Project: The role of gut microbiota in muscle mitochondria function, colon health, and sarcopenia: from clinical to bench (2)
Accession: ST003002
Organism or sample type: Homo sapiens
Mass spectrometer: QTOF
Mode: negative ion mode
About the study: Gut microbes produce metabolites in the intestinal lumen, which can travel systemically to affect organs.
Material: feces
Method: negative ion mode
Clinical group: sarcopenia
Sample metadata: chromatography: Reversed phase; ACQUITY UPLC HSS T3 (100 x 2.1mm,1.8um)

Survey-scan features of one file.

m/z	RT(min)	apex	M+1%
254.994	4.61	5.0e2	-
299.881	4.61	4.3e2	-
279.917	4.61	3.4e2	-
257.137	4.61	3.0e2	-
439.139	4.62	1.4e3	31
355.141	4.62	9.5e2	-
315.181	4.62	6.4e2	-
277.920	4.62	4.7e2	-
298.983	4.62	3.5e2	-
319.083	4.62	2.8e2	-
501.246	4.63	8.9e2	-
293.034	4.63	8.5e2	-
463.164	4.63	6.2e2	-
526.037	4.63	5.1e2	-
301.159	4.63	4.9e2	-
529.329	4.63	2.9e2	-
320.150	4.64	7.6e2	-
154.062	4.64	5.1e2	-
201.834	4.64	4.9e2	-
215.129	4.64	4.7e2	-
528.033	4.64	4.1e2	-
955.968	4.64	3.2e2	-
361.222	4.64	1.2e3	-
423.141	4.64	5.3e2	-
564.257	4.64	4.9e2	-
621.327	4.64	4.6e2	-
500.239	4.64	3.9e2	-
408.221	4.64	3.7e2	-
359.170	4.65	1.4e3	20
424.135	4.65	8.0e2	-
603.316	4.65	7.6e2	-
547.001	4.65	7.0e2	-
385.166	4.65	4.7e2	-
374.160	4.65	4.3e2	-
432.147	4.65	4.1e2	-
373.129	4.65	3.9e2	-
453.118	4.65	3.6e2	-
336.148	4.65	3.4e2	-
467.264	4.66	1.1e3	28
548.998	4.66	6.6e2	-
511.024	4.66	4.1e2	-
630.103	4.66	3.4e2	-
130.066	4.67	1.3e3	-
484.127	4.67	8.3e2	-
463.207	4.67	7.4e2	-
174.056	4.67	5.7e2	-
457.916	4.67	3.5e2	-
513.019	4.67	3.2e2	-
213.112	4.67	2.8e2	-
431.145	4.68	1.3e3	-
253.087	4.68	1.0e3	-
375.201	4.68	5.6e2	-
144.045	4.68	5.0e2	-
327.087	4.68	3.7e2	-
359.113	4.68	3.2e2	-
437.123	4.69	1.1e3	-
500.119	4.69	6.5e2	-
469.278	4.69	5.1e2	-
115.077	4.69	4.4e2	-
301.164	4.69	3.9e2	-
452.117	4.69	3.5e2	-
400.139	4.69	3.0e2	-
398.124	4.69	2.7e2	-
379.139	4.69	7.8e2	-
978.484	4.70	6.0e2	-
698.320	4.70	4.2e2	-
333.098	4.70	3.5e2	-
627.292	4.71	1.5e3	40
687.268	4.71	6.9e2	56
676.293	4.71	6.6e2	44
547.327	4.71	5.9e2	-
692.263	4.71	3.7e2	-
351.182	4.71	3.7e2	-
357.191	4.71	3.5e2	-
613.298	4.71	3.2e2	-
649.274	4.71	3.1e2	-
483.259	4.71	2.6e2	-
711.264	4.72	3.6e2	-
249.977	4.72	3.4e2	-
412.169	4.72	3.1e2	-
283.118	4.73	1.4e3	-
625.277	4.73	5.5e2	-
200.129	4.73	5.3e2	-
468.197	4.73	4.4e2	-
225.113	4.73	3.9e2	-
691.298	4.74	1.2e3	29
629.303	4.74	8.4e2	37
623.341	4.74	5.8e2	-
271.155	4.74	5.6e2	-
137.097	4.74	3.9e2	-
549.342	4.74	2.8e2	-
333.144	4.74	5.8e2	-
406.207	4.74	3.8e2	-
909.471	4.74	3.7e2	-
678.308	4.74	3.3e2	-
221.079	4.74	3.2e2	-
431.209	4.75	6.7e2	-
353.127	4.75	5.0e2	-
408.222	4.75	4.1e2	-
453.294	4.76	5.9e2	-
563.216	4.76	4.0e2	-
323.962	4.76	3.7e2	-
484.208	4.76	2.8e2	-
417.157	4.78	4.4e2	-
619.311	4.78	3.6e2	-
487.196	4.79	6.8e2	-
197.902	4.79	2.8e2	-
355.142	4.80	9.8e2	-
417.131	4.80	6.3e2	-
439.233	4.80	5.1e2	-
255.150	4.80	4.7e2	-
117.020	4.80	4.0e2	-
122.894	4.80	3.4e2	-
520.207	4.81	9.2e2	-
384.176	4.81	7.6e2	-
291.171	4.81	4.5e2	-
653.335	4.82	7.9e2	-
457.211	4.82	6.6e2	-
349.128	4.82	5.5e2	-
377.160	4.82	5.5e2	-
269.093	4.82	3.7e2	-
563.234	4.83	6.1e2	-
113.098	4.83	5.8e2	-
371.168	4.83	4.2e2	-
621.325	4.83	3.7e2	-
189.957	4.83	3.0e2	-
453.117	4.84	6.6e2	-
585.311	4.84	6.1e2	-
565.321	4.84	4.3e2	-
536.215	4.84	3.4e2	-
533.223	4.84	1.2e3	-
468.212	4.84	8.0e2	35
568.195	4.84	5.0e2	-
534.219	4.84	4.6e2	-
238.108	4.84	4.4e2	-
282.062	4.84	4.3e2	-
193.087	4.84	4.2e2	-
448.281	4.84	3.5e2	-
449.087	4.84	3.0e2	-
363.940	4.84	2.9e2	-
416.184	4.85	4.1e2	-
229.144	4.85	4.0e2	-
598.206	4.85	2.5e2	-
138.019	4.86	1.0e3	-
125.874	4.86	3.7e2	-
327.087	4.86	3.5e2	-
187.862	4.86	2.5e2	-
358.167	4.87	7.0e2	-
570.364	4.87	5.1e2	-
656.180	4.87	3.2e2	-
567.388	4.88	1.1e3	46
378.124	4.88	5.3e2	-
543.344	4.88	4.9e2	-
593.185	4.88	4.0e2	-
548.269	4.88	3.8e2	-
355.175	4.88	3.5e2	-
475.945	4.88	1.4e3	-
479.227	4.88	1.3e3	37
357.155	4.88	1.1e3	-
427.100	4.88	1.1e3	32
437.972	4.88	8.1e2	-
485.274	4.88	8.1e2	-
583.181	4.88	5.5e2	-
439.969	4.88	5.1e2	-
229.082	4.88	5.0e2	-
477.943	4.88	4.6e2	-
451.103	4.88	3.9e2	-
371.158	4.88	3.6e2	-
473.949	4.89	1.4e3	-
428.202	4.89	8.1e2	-
289.192	4.89	7.2e2	-
401.184	4.89	6.6e2	-
459.169	4.89	6.5e2	-
333.181	4.89	6.2e2	-
411.075	4.89	5.4e2	-
530.259	4.89	3.7e2	-
215.129	4.89	2.9e2	-
257.166	4.90	1.2e3	-
358.093	4.90	8.5e2	-
429.196	4.90	5.4e2	-
387.184	4.90	4.2e2	-
361.165	4.90	3.6e2	-
413.099	4.90	3.1e2	-
486.223	4.91	5.8e2	-
581.164	4.91	5.4e2	-
467.264	4.91	4.8e2	-
297.134	4.92	9.4e2	-
506.205	4.92	7.4e2	-
485.218	4.92	5.2e2	-
508.202	4.92	3.6e2	-
484.207	4.92	3.0e2	-
453.211	4.92	2.9e2	-
981.018	4.92	2.9e2	-
287.176	4.93	1.0e3	-
509.306	4.93	5.3e2	-
559.257	4.93	3.0e2	-
437.301	4.93	2.9e2	-
285.041	4.93	2.9e2	-
255.150	4.93	1.6e3	-
426.190	4.93	1.1e3	32
